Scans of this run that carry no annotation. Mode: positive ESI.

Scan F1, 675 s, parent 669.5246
peak 669.5255 / 100
peak 666.5667 / 16
peak 323.2550 / 14
peak 387.2499 / 13
peak 366.1377 / 12
peak 365.1343 / 12
peak 667.5552 / 10
peak 325.1988 / 10
peak 667.4790 / 8
peak 279.2277 / 7
peak 385.1971 / 7
peak 227.1993 / 7
peak 309.2831 / 6
peak 387.2169 / 5
peak 665.5707 / 5
peak 147.1107 / 5
peak 666.1838 / 5
peak 599.4468 / 4

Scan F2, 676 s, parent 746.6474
peak 309.2765 / 100
peak 744.8491 / 40
peak 310.2805 / 21
peak 447.2933 / 16
peak 554.3727 / 16
peak 679.4547 / 14
peak 467.3063 / 12
peak 311.2875 / 11
peak 737.4968 / 10
peak 351.2259 / 10
peak 621.4136 / 10
peak 389.2495 / 9
peak 496.3191 / 9
peak 117.0854 / 9
peak 505.3282 / 9
peak 525.3465 / 8
peak 409.2605 / 8
peak 743.5892 / 8

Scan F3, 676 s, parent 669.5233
peak 669.5267 / 100
peak 365.1332 / 13
peak 323.2534 / 13
peak 325.1989 / 10
peak 227.1938 / 9
peak 387.2515 / 8
peak 228.2021 / 8
peak 667.4918 / 8
peak 401.2249 / 7
peak 667.5517 / 7
peak 666.5722 / 5
peak 385.2297 / 5
peak 385.1935 / 5
peak 349.2318 / 4
peak 344.2271 / 4
peak 343.2183 / 4
peak 599.4730 / 4
peak 233.2300 / 3

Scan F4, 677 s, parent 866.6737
peak 866.6685 / 100
peak 863.6738 / 26
peak 864.6596 / 21
peak 864.7004 / 19
peak 425.3678 / 16
peak 429.3652 / 11
peak 582.4152 / 10
peak 345.2015 / 10
peak 297.2665 / 9
peak 284.2677 / 9
peak 863.6002 / 9
peak 862.6588 / 8
peak 395.8085 / 8
peak 161.1291 / 8
peak 158.9609 / 7
peak 389.2541 / 7
peak 150.1021 / 7
peak 190.0759 / 7

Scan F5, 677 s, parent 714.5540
peak 714.5549 / 100
peak 323.2545 / 55
peak 307.2621 / 33
peak 711.5709 / 18
peak 711.4936 / 17
peak 283.2667 / 13
peak 228.1949 / 13
peak 712.5316 / 11
peak 401.2295 / 11
peak 211.1426 / 10
peak 135.1193 / 9
peak 233.0690 / 9
peak 229.2099 / 9
peak 153.0849 / 9
peak 240.0891 / 9
peak 133.0831 / 9
peak 255.2365 / 8
peak 151.1096 / 8

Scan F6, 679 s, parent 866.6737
peak 866.6711 / 100
peak 863.6676 / 26
peak 864.6935 / 19
peak 581.4175 / 13
peak 297.2762 / 10
peak 863.7373 / 9
peak 711.5106 / 9
peak 195.1249 / 9
peak 862.7511 / 9
peak 529.3491 / 8
peak 255.1492 / 8
peak 479.2462 / 8
peak 283.2562 / 8
peak 864.6197 / 7
peak 281.1957 / 7
peak 327.2916 / 7
peak 204.1724 / 7
peak 193.0838 / 7

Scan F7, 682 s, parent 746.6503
peak 309.2752 / 100
peak 744.8417 / 28
peak 310.2788 / 17
peak 467.3078 / 11
peak 447.2857 / 10
peak 467.8066 / 9
peak 505.3289 / 9
peak 746.6485 / 9
peak 409.2609 / 8
peak 679.4578 / 7
peak 554.3657 / 7
peak 389.2478 / 6
peak 438.2852 / 6
peak 496.3281 / 5
peak 737.5005 / 5
peak 583.8990 / 5
peak 380.7419 / 5
peak 117.0871 / 5

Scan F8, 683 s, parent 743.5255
peak 309.2760 / 100
peak 175.1292 / 52
peak 233.1736 / 48
peak 117.0870 / 44
peak 389.2484 / 37
peak 621.4167 / 36
peak 679.4600 / 35
peak 186.1210 / 35
peak 505.3347 / 35
peak 447.2902 / 33
peak 157.1186 / 32
peak 737.5040 / 30
peak 244.1618 / 29
peak 563.3763 / 26
peak 273.1847 / 26
peak 302.2094 / 24
peak 467.3039 / 24
peak 380.2402 / 22

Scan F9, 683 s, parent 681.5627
peak 365.1338 / 100
peak 681.5621 / 69
peak 337.1035 / 39
peak 366.1367 / 26
peak 679.5450 / 10
peak 338.1068 / 6
peak 284.2627 / 4
peak 361.2318 / 4

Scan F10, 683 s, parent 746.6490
peak 309.2772 / 100
peak 744.8381 / 36
peak 310.2782 / 24
peak 409.2655 / 12
peak 447.2913 / 12
peak 467.3067 / 12
peak 679.4664 / 11
peak 438.7880 / 10
peak 438.2932 / 10
peak 746.6426 / 9
peak 380.2451 / 8
peak 738.5090 / 8
peak 737.5009 / 8
peak 505.3319 / 7
peak 743.5792 / 6
peak 563.3770 / 6
peak 331.2064 / 6
peak 313.1954 / 6

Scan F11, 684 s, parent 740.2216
peak 233.1724 / 100
peak 175.1295 / 84
peak 117.0872 / 61
peak 679.4589 / 53
peak 621.4163 / 49
peak 505.3342 / 48
peak 291.2156 / 45
peak 563.3745 / 45
peak 389.2503 / 40
peak 447.2914 / 38
peak 186.1200 / 32
peak 115.0713 / 31
peak 409.2661 / 28
peak 737.5032 / 26
peak 157.1193 / 23
peak 99.0753 / 21
peak 244.1628 / 21
peak 206.1376 / 20

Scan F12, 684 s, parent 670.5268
peak 670.5327 / 100
peak 365.1327 / 19
peak 323.2545 / 19
peak 667.5173 / 12
peak 648.4328 / 11
peak 387.2457 / 10
peak 325.1905 / 9
peak 667.4924 / 9
peak 668.5169 / 9
peak 383.2111 / 8
peak 307.2646 / 8
peak 283.2660 / 7
peak 648.1027 / 7
peak 668.5633 / 7
peak 211.1748 / 6
peak 141.0889 / 6
peak 179.1379 / 6
peak 599.4688 / 6

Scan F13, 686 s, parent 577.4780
peak 227.1978 / 100
peak 577.4800 / 96
peak 575.4681 / 54
peak 337.0991 / 43
peak 365.1317 / 33
peak 183.0984 / 21
peak 228.1972 / 18
peak 291.1898 / 15
peak 575.4064 / 14
peak 165.0918 / 14
peak 321.2360 / 14
peak 366.1373 / 11
peak 256.2313 / 10
peak 271.1566 / 9
peak 113.1300 / 8
peak 133.0951 / 8
peak 195.1171 / 8
peak 229.2054 / 7

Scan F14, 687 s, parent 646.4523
peak 337.1045 / 100
peak 447.2924 / 95
peak 233.1734 / 93
peak 643.4664 / 83
peak 621.4195 / 77
peak 117.0858 / 66
peak 175.1285 / 65
peak 505.3304 / 55
peak 115.0729 / 52
peak 563.3809 / 50
peak 389.2520 / 46
peak 448.2910 / 43
peak 619.3975 / 37
peak 644.4654 / 37
peak 157.1194 / 32
peak 186.1202 / 30
peak 445.2794 / 29
peak 525.3536 / 27

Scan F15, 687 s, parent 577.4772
peak 577.4797 / 100
peak 227.1983 / 71
peak 575.4621 / 53
peak 319.2212 / 48
peak 321.2360 / 31
peak 575.4180 / 19
peak 365.1406 / 18
peak 320.2239 / 18
peak 133.0983 / 15
peak 181.0748 / 15
peak 337.1079 / 14
peak 228.1997 / 13
peak 165.0850 / 11
peak 183.1054 / 10
peak 259.1648 / 10
peak 317.2035 / 9
peak 366.1321 / 8
peak 188.1132 / 8

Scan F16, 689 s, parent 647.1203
peak 337.1029 / 100
peak 117.0864 / 21
peak 175.1276 / 20
peak 621.4173 / 20
peak 233.1712 / 20
peak 505.3319 / 19
peak 447.2922 / 18
peak 563.3781 / 16
peak 273.1830 / 15
peak 331.2109 / 15
peak 389.2452 / 13
peak 645.4709 / 11
peak 438.2889 / 10
peak 645.5252 / 9
peak 380.2377 / 8
peak 496.3291 / 8
peak 644.4929 / 7
peak 291.2155 / 7

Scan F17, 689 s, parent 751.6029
peak 751.6068 / 100
peak 227.2004 / 20
peak 748.5774 / 12
peak 309.2728 / 11
peak 749.5845 / 10
peak 749.6265 / 9
peak 748.5358 / 9
peak 327.2258 / 8
peak 310.2803 / 8
peak 747.6326 / 7
peak 117.0631 / 7
peak 437.2734 / 7
peak 737.4966 / 6
peak 231.1661 / 6
peak 337.1049 / 6
peak 411.3973 / 6
peak 216.9243 / 5
peak 391.3214 / 5

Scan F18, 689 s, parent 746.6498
peak 309.2755 / 100
peak 744.8425 / 69
peak 447.2966 / 25
peak 310.2816 / 19
peak 409.2694 / 18
peak 525.3484 / 13
peak 505.3412 / 12
peak 467.3102 / 12
peak 676.5782 / 12
peak 438.7927 / 11
peak 389.2500 / 11
peak 744.5466 / 11
peak 157.0997 / 10
peak 746.6469 / 10
peak 737.4978 / 9
peak 233.1695 / 8
peak 496.3270 / 8
peak 157.1177 / 8

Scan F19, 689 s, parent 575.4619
peak 227.1985 / 100
peak 575.4625 / 25
peak 337.1075 / 24
peak 228.2006 / 23
peak 319.2202 / 19
peak 365.1311 / 17
peak 573.4457 / 15
peak 261.1060 / 11
peak 463.3018 / 9
peak 289.1746 / 8
peak 320.2245 / 7
peak 283.2566 / 7
peak 291.1909 / 7
peak 339.1143 / 6
peak 321.2324 / 6
peak 338.1136 / 6
peak 573.4947 / 6
peak 169.0835 / 5

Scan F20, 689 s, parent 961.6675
peak 961.6671 / 100
peak 958.6931 / 78
peak 959.1752 / 59
peak 958.1848 / 49
peak 447.2948 / 41
peak 959.6599 / 34
peak 175.1296 / 32
peak 959.7124 / 31
peak 273.1864 / 29
peak 960.1675 / 25
peak 186.1196 / 24
peak 233.1693 / 21
peak 737.5020 / 19
peak 563.3798 / 19
peak 99.0768 / 19
peak 244.1632 / 16
peak 206.1375 / 16
peak 251.1799 / 15

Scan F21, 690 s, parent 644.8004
peak 447.2905 / 100
peak 233.1723 / 98
peak 563.3785 / 96
peak 117.0866 / 67
peak 175.1299 / 66
peak 505.3400 / 65
peak 389.2464 / 44
peak 621.4236 / 43
peak 291.2174 / 36
peak 157.1180 / 33
peak 506.3429 / 33
peak 273.1924 / 29
peak 115.0710 / 29
peak 99.0766 / 29
peak 186.1191 / 27
peak 359.2177 / 25
peak 564.3759 / 22
peak 622.4208 / 22

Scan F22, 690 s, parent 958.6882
peak 958.6901 / 100
peak 175.1316 / 49
peak 233.1710 / 44
peak 955.7076 / 41
peak 117.0853 / 36
peak 956.2043 / 30
peak 302.2034 / 20
peak 273.1815 / 19
peak 795.5438 / 19
peak 215.1628 / 18
peak 244.1617 / 18
peak 367.2713 / 17
peak 328.7554 / 16
peak 270.7050 / 16
peak 360.2515 / 16
peak 157.1236 / 16
peak 737.5016 / 15
peak 956.7144 / 15

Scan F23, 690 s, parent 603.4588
peak 319.1868 / 100
peak 601.4817 / 18
peak 365.1337 / 18
peak 317.1665 / 12
peak 320.1888 / 10
peak 261.1052 / 6
peak 283.2644 / 5
peak 600.4300 / 5
peak 145.0962 / 4
peak 121.0960 / 4
peak 177.1107 / 4
peak 284.2624 / 4
peak 366.1391 / 4
peak 287.1643 / 4
peak 601.6099 / 4
peak 347.2134 / 4
peak 227.1944 / 3
peak 203.1386 / 3

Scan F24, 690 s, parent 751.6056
peak 751.6056 / 100
peak 227.1970 / 31
peak 469.2878 / 16
peak 309.2780 / 16
peak 748.5936 / 14
peak 749.6165 / 14
peak 747.5839 / 13
peak 525.3583 / 10
peak 749.5787 / 9
peak 437.3075 / 9
peak 310.2848 / 8
peak 413.2836 / 8
peak 748.6520 / 7
peak 411.2931 / 7
peak 244.1686 / 7
peak 447.2814 / 6
peak 118.0665 / 6
peak 251.1309 / 6

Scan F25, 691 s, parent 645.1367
peak 175.1299 / 100
peak 447.2910 / 89
peak 117.0864 / 82
peak 563.3787 / 68
peak 233.1728 / 56
peak 505.3360 / 54
peak 389.2514 / 53
peak 621.4210 / 49
peak 643.4844 / 42
peak 564.3769 / 33
peak 157.1196 / 33
peak 380.2428 / 32
peak 215.1392 / 29
peak 115.0697 / 28
peak 291.2175 / 25
peak 445.2773 / 24
peak 244.1641 / 24
peak 186.1209 / 24

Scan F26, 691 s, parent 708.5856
peak 365.1339 / 100
peak 708.5826 / 50
peak 366.1384 / 15
peak 227.1968 / 13
peak 705.5151 / 3

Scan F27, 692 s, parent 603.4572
peak 319.1861 / 100
peak 603.4556 / 51
peak 365.1290 / 27
peak 320.1883 / 18
peak 366.1402 / 12
peak 317.1695 / 11
peak 261.1053 / 10
peak 601.4608 / 10
peak 227.1975 / 8
peak 320.2301 / 7
peak 321.1879 / 6
peak 318.1753 / 6
peak 337.1031 / 6
peak 321.2390 / 5
peak 158.9615 / 5
peak 253.2244 / 5
peak 229.2076 / 4
peak 117.0878 / 4

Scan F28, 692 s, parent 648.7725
peak 337.1026 / 100
peak 338.1053 / 11
peak 648.7703 / 10
peak 447.2954 / 8
peak 389.2500 / 6
peak 621.4163 / 6
peak 505.3363 / 5
peak 175.1286 / 4
peak 409.2673 / 4
peak 496.3320 / 4
peak 215.1428 / 4
peak 563.3724 / 4
peak 371.2352 / 3
peak 438.2857 / 3
peak 342.2169 / 3
peak 313.1991 / 3
peak 186.1204 / 3

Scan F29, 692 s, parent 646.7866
peak 337.1025 / 100
peak 117.0867 / 45
peak 505.3351 / 43
peak 175.1290 / 41
peak 447.2898 / 38
peak 389.2507 / 36
peak 621.4191 / 36
peak 563.3768 / 36
peak 233.1718 / 31
peak 186.1204 / 23
peak 157.1176 / 17
peak 622.4241 / 17
peak 291.2146 / 16
peak 506.3394 / 13
peak 108.0802 / 12
peak 438.2874 / 11
peak 438.7921 / 11
peak 409.2682 / 10

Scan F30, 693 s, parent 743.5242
peak 233.1717 / 100
peak 175.1309 / 72
peak 737.5007 / 48
peak 505.3358 / 47
peak 117.0872 / 44
peak 676.5831 / 39
peak 309.2766 / 38
peak 621.4161 / 38
peak 389.2469 / 36
peak 679.4519 / 35
peak 563.3759 / 30
peak 157.1182 / 29
peak 409.2601 / 28
peak 741.5739 / 26
peak 186.1183 / 26
peak 447.2874 / 24
peak 380.2451 / 22
peak 425.3067 / 22

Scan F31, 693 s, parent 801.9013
peak 233.1732 / 100
peak 799.5892 / 61
peak 505.3317 / 43
peak 737.4999 / 39
peak 175.1282 / 39
peak 115.0713 / 38
peak 215.1357 / 30
peak 621.4191 / 29
peak 795.5417 / 26
peak 291.2176 / 24
peak 186.1208 / 24
peak 679.4546 / 23
peak 273.1869 / 23
peak 496.3410 / 23
peak 267.1775 / 23
peak 429.2802 / 23
peak 447.2878 / 22
peak 313.2007 / 20

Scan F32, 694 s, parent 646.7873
peak 337.1028 / 100
peak 447.2916 / 71
peak 175.1286 / 64
peak 505.3321 / 59
peak 563.3736 / 56
peak 621.4164 / 56
peak 389.2501 / 52
peak 117.0866 / 41
peak 233.1717 / 39
peak 291.2144 / 32
peak 186.1199 / 31
peak 115.0711 / 29
peak 313.1970 / 23
peak 448.2954 / 23
peak 244.1606 / 23
peak 331.2152 / 22
peak 215.1429 / 21
peak 622.4136 / 21

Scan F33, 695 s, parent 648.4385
peak 337.1021 / 100
peak 648.4397 / 23
peak 389.2469 / 12
peak 447.2907 / 10
peak 338.1067 / 8
peak 505.3322 / 7
peak 233.1733 / 7
peak 175.1302 / 7
peak 117.0850 / 7
peak 438.2863 / 6
peak 563.3793 / 6
peak 371.2370 / 6
peak 621.4162 / 5
peak 186.1204 / 5
peak 622.4216 / 5
peak 273.1812 / 4
peak 554.3713 / 4
peak 215.1412 / 4

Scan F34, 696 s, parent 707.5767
peak 365.1323 / 100
peak 707.5764 / 86
peak 366.1338 / 22
peak 310.2776 / 11
peak 227.1971 / 10
peak 311.2910 / 9
peak 309.2755 / 6
peak 705.5038 / 5
peak 705.5784 / 5
peak 312.2998 / 4
peak 704.5203 / 4
peak 228.1957 / 3
peak 447.2762 / 3

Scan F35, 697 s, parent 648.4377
peak 337.1017 / 100
peak 648.4393 / 24
peak 338.1053 / 11
peak 447.2901 / 11
peak 117.0867 / 9
peak 389.2486 / 9
peak 621.4158 / 9
peak 505.3364 / 8
peak 175.1298 / 8
peak 563.3718 / 7
peak 409.2643 / 5
peak 233.1717 / 5
peak 645.4736 / 5
peak 438.2859 / 4
peak 186.1187 / 4
peak 467.3110 / 4
peak 371.2398 / 4
peak 157.1220 / 4

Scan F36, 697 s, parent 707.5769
peak 365.1335 / 100
peak 707.5784 / 77
peak 366.1369 / 28
peak 311.2914 / 12
peak 227.2000 / 9
peak 309.2781 / 7
peak 367.1470 / 4
peak 310.2730 / 4
peak 705.5372 / 4
peak 705.5989 / 3

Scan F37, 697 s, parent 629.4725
peak 283.2597 / 100
peak 317.1690 / 41
peak 626.5073 / 12
peak 629.4714 / 9
peak 284.2636 / 9
peak 318.1743 / 8
peak 627.5078 / 7
peak 345.1972 / 6
peak 627.4471 / 4
peak 343.2282 / 3

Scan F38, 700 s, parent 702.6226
peak 309.2758 / 100
peak 310.2787 / 25
peak 311.2928 / 14
peak 365.1359 / 9
peak 700.5500 / 4

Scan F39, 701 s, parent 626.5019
peak 317.1712 / 100
peak 626.4974 / 64
peak 151.1078 / 22
peak 345.2010 / 22
peak 195.0977 / 21
peak 623.5220 / 17
peak 183.0960 / 15
peak 283.1663 / 13
peak 277.1780 / 12
peak 139.0705 / 11
peak 295.1872 / 11
peak 365.1359 / 11
peak 167.1052 / 11
peak 623.4590 / 10
peak 624.4713 / 9
peak 211.0930 / 9
peak 209.1131 / 9
peak 511.2560 / 8

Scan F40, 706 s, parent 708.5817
peak 365.1344 / 100
peak 708.5835 / 50
peak 366.1365 / 28
peak 311.2863 / 6
peak 427.2089 / 5
peak 312.3054 / 5

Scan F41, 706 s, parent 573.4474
peak 227.1970 / 100
peak 233.1096 / 79
peak 337.1026 / 46
peak 291.1967 / 38
peak 573.4475 / 30
peak 261.1445 / 21
peak 228.1995 / 18
peak 365.1306 / 15
peak 283.2614 / 15
peak 261.1043 / 14
peak 292.1956 / 12
peak 125.0973 / 10
peak 147.1147 / 9
peak 366.1398 / 8
peak 255.2482 / 8
peak 235.1112 / 7
peak 97.0699 / 7
peak 234.1130 / 7

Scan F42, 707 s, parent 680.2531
peak 365.1335 / 100
peak 337.1019 / 45
peak 366.1375 / 20
peak 338.1033 / 10
peak 283.2613 / 8
peak 367.1437 / 4

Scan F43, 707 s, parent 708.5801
peak 365.1342 / 100
peak 708.5770 / 42
peak 366.1391 / 32
peak 427.2093 / 6
peak 367.1360 / 5
peak 311.2873 / 5
peak 706.5291 / 4
peak 207.1357 / 4
peak 159.1125 / 4

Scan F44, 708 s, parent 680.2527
peak 365.1342 / 100
peak 337.1008 / 51
peak 366.1373 / 28
peak 338.1063 / 12
peak 283.2600 / 9
peak 367.1393 / 6
peak 284.2647 / 5

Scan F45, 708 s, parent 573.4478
peak 227.1974 / 100
peak 261.1407 / 21
peak 573.4421 / 20
peak 233.1137 / 18
peak 291.1882 / 13
peak 263.1566 / 12
peak 365.1324 / 11
peak 337.0971 / 6
peak 261.1090 / 6
peak 131.0826 / 5
peak 95.0389 / 5
peak 135.0999 / 5
peak 270.2459 / 5
peak 269.2500 / 4
peak 121.8657 / 4
peak 153.1269 / 4
peak 118.9647 / 3
peak 319.2180 / 3

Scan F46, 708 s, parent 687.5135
peak 403.2405 / 100
peak 685.4958 / 65
peak 687.5186 / 64
peak 401.2394 / 30
peak 283.2574 / 24
peak 684.5349 / 23
peak 404.2485 / 20
peak 685.5471 / 20
peak 175.1255 / 15
peak 402.2330 / 13
peak 279.1111 / 11
peak 683.4879 / 11
peak 112.9801 / 10
peak 282.2868 / 10
peak 186.1145 / 10
peak 283.1982 / 10
peak 297.2693 / 10
peak 269.1253 / 10

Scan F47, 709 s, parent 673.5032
peak 283.2601 / 100
peak 389.2303 / 28
peak 673.4988 / 24
peak 385.2332 / 21
peak 211.0897 / 18
peak 387.2370 / 17
peak 671.5551 / 17
peak 648.4357 / 16
peak 671.5019 / 15
peak 325.2726 / 14
peak 195.1192 / 14
peak 263.1204 / 13
peak 365.1322 / 13
peak 390.2282 / 12
peak 309.2768 / 10
peak 281.1327 / 10
peak 669.5098 / 10
peak 505.3252 / 10

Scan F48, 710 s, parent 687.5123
peak 403.2408 / 100
peak 687.5181 / 61
peak 401.2309 / 56
peak 404.2483 / 40
peak 684.5455 / 21
peak 685.5499 / 19
peak 685.4937 / 18
peak 402.2392 / 14
peak 391.2476 / 14
peak 683.5418 / 10
peak 228.1833 / 10
peak 224.0837 / 10
peak 684.4974 / 9
peak 179.1019 / 9
peak 323.2728 / 9
peak 297.2815 / 9
peak 193.1558 / 8
peak 283.2567 / 8

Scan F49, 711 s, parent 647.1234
peak 337.1028 / 100
peak 645.4900 / 12
peak 505.3315 / 7
peak 117.0875 / 7
peak 621.4128 / 6
peak 644.4836 / 6
peak 447.2888 / 6
peak 247.8266 / 5
peak 249.1113 / 5
peak 244.1629 / 4
peak 283.2591 / 4
peak 563.3729 / 4
peak 175.1254 / 4
peak 176.1377 / 4
peak 233.1690 / 3
peak 235.1740 / 3
peak 389.2417 / 3
peak 211.1273 / 3

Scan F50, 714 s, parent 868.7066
peak 255.2306 / 100
peak 866.6715 / 47
peak 868.7021 / 37
peak 865.6835 / 17
peak 256.2306 / 15
peak 337.0999 / 12
peak 133.0725 / 12
peak 370.2537 / 11
peak 173.1318 / 10
peak 251.0880 / 10
peak 270.9760 / 10
peak 297.2848 / 10
peak 575.4218 / 10
peak 175.1254 / 10
peak 774.6052 / 9
peak 207.1307 / 9
peak 258.2430 / 9
peak 265.1382 / 9

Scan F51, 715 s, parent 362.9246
peak 163.0711 / 100
peak 105.0285 / 87
peak 164.0779 / 49
peak 243.0971 / 38
peak 226.9497 / 15
peak 361.2072 / 15
peak 90.9720 / 11
peak 244.1002 / 10
peak 243.1372 / 10
peak 106.0308 / 10
peak 137.0968 / 9
peak 105.0573 / 8
peak 134.9956 / 7
peak 267.1939 / 6
peak 252.0645 / 6
peak 158.9582 / 6
peak 245.1519 / 6

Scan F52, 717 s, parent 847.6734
peak 847.6857 / 100
peak 845.6317 / 39
peak 845.6686 / 39
peak 145.0975 / 34
peak 664.6180 / 33
peak 682.6336 / 29
peak 665.6219 / 26
peak 309.2809 / 25
peak 845.7230 / 23
peak 565.4287 / 21
peak 281.2497 / 21
peak 532.4387 / 20
peak 706.5498 / 19
peak 207.2087 / 19
peak 563.4714 / 19
peak 844.6897 / 19
peak 422.3081 / 18
peak 406.3496 / 18

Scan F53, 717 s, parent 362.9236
peak 105.0289 / 100
peak 163.0714 / 82
peak 164.0741 / 27
peak 243.0966 / 24
peak 90.9715 / 18
peak 106.0308 / 13
peak 165.0755 / 10
peak 344.7997 / 5
peak 361.2031 / 4
peak 343.1620 / 4

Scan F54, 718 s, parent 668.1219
peak 664.5524 / 100
peak 665.5612 / 91
peak 668.1288 / 80
peak 666.5662 / 63
peak 447.2917 / 58
peak 438.2866 / 49
peak 175.1310 / 49
peak 409.2674 / 48
peak 325.1986 / 37
peak 621.4111 / 32
peak 505.3318 / 31
peak 467.3023 / 30
peak 365.1339 / 27
peak 380.2425 / 27
peak 157.1196 / 26
peak 186.1195 / 26
peak 389.2441 / 25
peak 563.3777 / 24

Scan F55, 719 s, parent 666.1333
peak 663.5511 / 100
peak 664.5516 / 49
peak 447.2904 / 24
peak 233.1723 / 21
peak 505.3369 / 20
peak 175.1307 / 19
peak 563.3754 / 18
peak 389.2496 / 17
peak 621.4141 / 14
peak 117.0869 / 13
peak 157.1196 / 13
peak 186.1220 / 12
peak 365.1325 / 11
peak 409.2679 / 10
peak 291.2143 / 10
peak 115.0714 / 9
peak 438.2870 / 9
peak 215.1383 / 8

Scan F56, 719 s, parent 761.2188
peak 233.1719 / 100
peak 175.1302 / 73
peak 117.0864 / 54
peak 621.4191 / 37
peak 737.4929 / 37
peak 505.3373 / 34
peak 157.1199 / 31
peak 445.2361 / 29
peak 291.2149 / 29
peak 563.3803 / 28
peak 389.2532 / 27
peak 186.1204 / 23
peak 447.2924 / 23
peak 506.3384 / 22
peak 467.3058 / 22
peak 302.7096 / 20
peak 367.2690 / 20
peak 273.1869 / 19

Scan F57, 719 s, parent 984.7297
peak 984.7347 / 100
peak 117.0873 / 95
peak 157.1199 / 81
peak 447.2969 / 57
peak 273.1906 / 49
peak 621.4224 / 47
peak 233.1759 / 42
peak 407.3054 / 40
peak 737.5022 / 39
peak 215.1409 / 37
peak 175.1298 / 36
peak 679.4584 / 36
peak 244.1634 / 34
peak 309.2321 / 32
peak 328.7593 / 29
peak 389.2476 / 29
peak 564.3844 / 29
peak 302.2048 / 28

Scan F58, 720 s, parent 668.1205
peak 668.1198 / 100
peak 665.5668 / 67
peak 365.1349 / 58
peak 664.5572 / 49
peak 175.1279 / 47
peak 505.3344 / 45
peak 666.5576 / 44
peak 447.2946 / 42
peak 389.2525 / 41
peak 233.1747 / 39
peak 409.2630 / 36
peak 467.3017 / 36
peak 621.4155 / 35
peak 438.2790 / 35
peak 563.3814 / 33
peak 117.0883 / 31
peak 281.1423 / 29
peak 467.8183 / 26

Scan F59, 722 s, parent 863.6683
peak 792.5952 / 100
peak 793.5947 / 61
peak 863.6670 / 29
peak 860.7176 / 26
peak 794.6044 / 22
peak 861.7300 / 20
peak 861.2747 / 19
peak 861.6502 / 16
peak 860.9226 / 16
peak 438.7802 / 13
peak 175.1294 / 13
peak 189.1578 / 12
peak 227.1645 / 12
peak 861.5807 / 11
peak 417.1904 / 11
peak 299.2476 / 11
peak 549.4653 / 10
peak 371.3054 / 10

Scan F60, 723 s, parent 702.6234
peak 309.2767 / 100
peak 365.1316 / 72
peak 310.2773 / 33
peak 311.2940 / 30
peak 699.5450 / 23
peak 700.5699 / 19
peak 401.2276 / 17
peak 631.4905 / 12
peak 700.5112 / 11
peak 173.1362 / 11
peak 393.2691 / 11
peak 312.2909 / 10
peak 359.2409 / 10
peak 337.1043 / 9
peak 387.2526 / 8
peak 173.1134 / 8
peak 390.2323 / 8
peak 163.1038 / 8

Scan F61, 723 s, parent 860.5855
peak 792.5936 / 100
peak 793.5997 / 50
peak 794.6069 / 21
peak 549.4423 / 9
peak 438.2774 / 9
peak 505.3338 / 8
peak 680.6100 / 8
peak 145.0967 / 8
peak 161.1297 / 7
peak 428.3501 / 7
peak 207.1334 / 7
peak 790.5891 / 6
peak 116.0820 / 6
peak 175.1119 / 6
peak 842.2399 / 6
peak 216.1627 / 6
peak 795.6063 / 6
peak 176.1276 / 6

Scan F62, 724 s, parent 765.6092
peak 765.6169 / 100
peak 763.5835 / 74
peak 175.1318 / 66
peak 496.3250 / 66
peak 447.3041 / 61
peak 445.2999 / 51
peak 389.2541 / 45
peak 157.1195 / 43
peak 409.2693 / 42
peak 590.5508 / 40
peak 409.7610 / 37
peak 463.3042 / 36
peak 679.4688 / 36
peak 564.3829 / 33
peak 438.7918 / 33
peak 217.1577 / 32
peak 233.1749 / 31
peak 763.8503 / 30

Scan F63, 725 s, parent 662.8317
peak 233.1710 / 100
peak 309.2749 / 90
peak 389.2494 / 80
peak 175.1295 / 75
peak 447.2926 / 69
peak 117.0868 / 69
peak 310.2821 / 61
peak 621.4160 / 53
peak 157.1185 / 53
peak 291.2151 / 51
peak 505.3300 / 48
peak 563.3690 / 48
peak 186.1200 / 46
peak 311.2930 / 39
peak 380.7522 / 26
peak 425.3061 / 25
peak 367.2654 / 23
peak 409.2639 / 22

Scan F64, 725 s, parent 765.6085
peak 447.2921 / 100
peak 765.6109 / 87
peak 496.8272 / 79
peak 505.3305 / 74
peak 563.3801 / 67
peak 679.4599 / 61
peak 438.2852 / 57
peak 409.2682 / 56
peak 525.3530 / 55
peak 389.2477 / 54
peak 763.5746 / 49
peak 621.4113 / 49
peak 262.2531 / 48
peak 445.2866 / 47
peak 467.3209 / 44
peak 564.3774 / 44
peak 175.1268 / 41
peak 496.3291 / 39

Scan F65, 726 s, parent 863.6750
peak 792.5966 / 100
peak 793.6019 / 44
peak 863.6639 / 17
peak 861.6547 / 17
peak 861.7106 / 16
peak 425.3705 / 16
peak 255.2367 / 14
peak 861.6025 / 14
peak 795.6050 / 14
peak 794.6007 / 9
peak 389.2506 / 9
peak 119.0829 / 8
peak 185.1316 / 7
peak 271.2589 / 7
peak 135.1100 / 7
peak 861.2810 / 7
peak 285.1356 / 7
peak 133.0963 / 7

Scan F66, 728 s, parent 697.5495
peak 697.5475 / 100
peak 695.5687 / 54
peak 631.4668 / 29
peak 439.3153 / 16
peak 413.3006 / 15
peak 415.2897 / 15
peak 483.7889 / 11
peak 680.6177 / 10
peak 167.1066 / 10
peak 209.1504 / 10
peak 339.1178 / 10
peak 411.2732 / 10
peak 344.1898 / 9
peak 385.2361 / 9
peak 413.8379 / 9
peak 632.5422 / 9
peak 154.0834 / 9
peak 438.7887 / 9

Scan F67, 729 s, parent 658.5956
peak 309.2747 / 100
peak 310.2777 / 28
peak 311.2881 / 12
peak 505.3336 / 6
peak 117.0882 / 5
peak 447.2877 / 5
peak 233.1729 / 4
peak 175.1283 / 4
peak 656.5333 / 4
peak 621.4180 / 3

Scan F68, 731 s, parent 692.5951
peak 255.2278 / 100
peak 283.2621 / 55
peak 256.2309 / 33
peak 689.5259 / 23
peak 667.4562 / 23
peak 689.4801 / 17
peak 365.1340 / 17
peak 668.1199 / 16
peak 297.2716 / 15
peak 667.7885 / 15
peak 216.9211 / 12
peak 690.5687 / 12
peak 379.1713 / 12
peak 103.0725 / 11
peak 339.1921 / 11
peak 447.2997 / 10
peak 311.2465 / 10
peak 100.1060 / 10

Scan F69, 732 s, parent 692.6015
peak 255.2287 / 100
peak 283.2599 / 40
peak 667.7843 / 24
peak 256.2302 / 23
peak 690.5191 / 12
peak 689.4990 / 9
peak 297.2794 / 8
peak 99.1156 / 8
peak 165.1229 / 8
peak 133.0934 / 8
peak 405.2769 / 8
peak 327.2271 / 8
peak 265.1724 / 7
peak 641.9523 / 7
peak 408.3787 / 7
peak 455.5273 / 7
peak 87.0347 / 7
peak 127.1053 / 6

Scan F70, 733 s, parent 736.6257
peak 255.2292 / 100
peak 283.2610 / 26
peak 256.2285 / 24
peak 297.2761 / 19
peak 736.6242 / 14
peak 453.3040 / 8
peak 734.5865 / 7
peak 701.5253 / 7
peak 298.2847 / 6
peak 733.5459 / 6
peak 365.1350 / 6
peak 602.5048 / 6
peak 123.0762 / 5
peak 179.1040 / 5
peak 691.4485 / 5
peak 195.1013 / 5
peak 325.9877 / 5
peak 479.3478 / 5

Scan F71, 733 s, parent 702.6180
peak 309.2733 / 100
peak 365.1337 / 73
peak 699.5643 / 28
peak 226.9487 / 28
peak 401.2232 / 27
peak 163.1448 / 25
peak 310.2847 / 21
peak 631.4763 / 21
peak 283.2616 / 15
peak 700.5525 / 14
peak 361.2387 / 13
peak 389.2340 / 13
peak 632.4667 / 13
peak 396.3669 / 12
peak 353.3034 / 11
peak 512.4069 / 11
peak 299.0557 / 10
peak 226.9821 / 10

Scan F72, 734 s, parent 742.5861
peak 742.5837 / 100
peak 739.6108 / 34
peak 740.5912 / 23
peak 161.1301 / 23
peak 621.4232 / 14
peak 117.0868 / 14
peak 496.3299 / 13
peak 195.1520 / 13
peak 226.9439 / 13
peak 199.1798 / 11
peak 233.1152 / 11
peak 260.9474 / 11
peak 495.8453 / 11
peak 525.8642 / 11
peak 678.9445 / 10
peak 175.1423 / 10
peak 398.3889 / 10
peak 234.9929 / 9

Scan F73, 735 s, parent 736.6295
peak 255.2288 / 100
peak 283.2602 / 15
peak 256.2288 / 14
peak 297.2809 / 9
peak 733.5861 / 6
peak 736.6305 / 5
peak 291.1612 / 5
peak 145.0999 / 5
peak 668.1362 / 4
peak 226.9484 / 4
peak 105.0635 / 4
peak 396.2887 / 4
peak 734.5740 / 3
peak 602.5075 / 3
peak 111.0719 / 3
peak 425.3068 / 3

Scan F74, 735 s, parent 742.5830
peak 742.5898 / 100
peak 739.5953 / 24
peak 740.5802 / 19
peak 397.3771 / 17
peak 403.2423 / 12
peak 411.3551 / 11
peak 226.9516 / 9
peak 455.3155 / 9
peak 554.3756 / 9
peak 447.2880 / 8
peak 621.4293 / 8
peak 542.3746 / 8
peak 213.1595 / 8
peak 302.0404 / 8
peak 233.1743 / 8
peak 189.1547 / 8
peak 397.2722 / 8
peak 421.8383 / 8

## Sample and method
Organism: Homo sapiens
MS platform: maXis
Study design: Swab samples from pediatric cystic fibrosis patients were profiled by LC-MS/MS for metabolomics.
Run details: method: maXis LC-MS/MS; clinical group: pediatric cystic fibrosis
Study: Pediatric CF samples
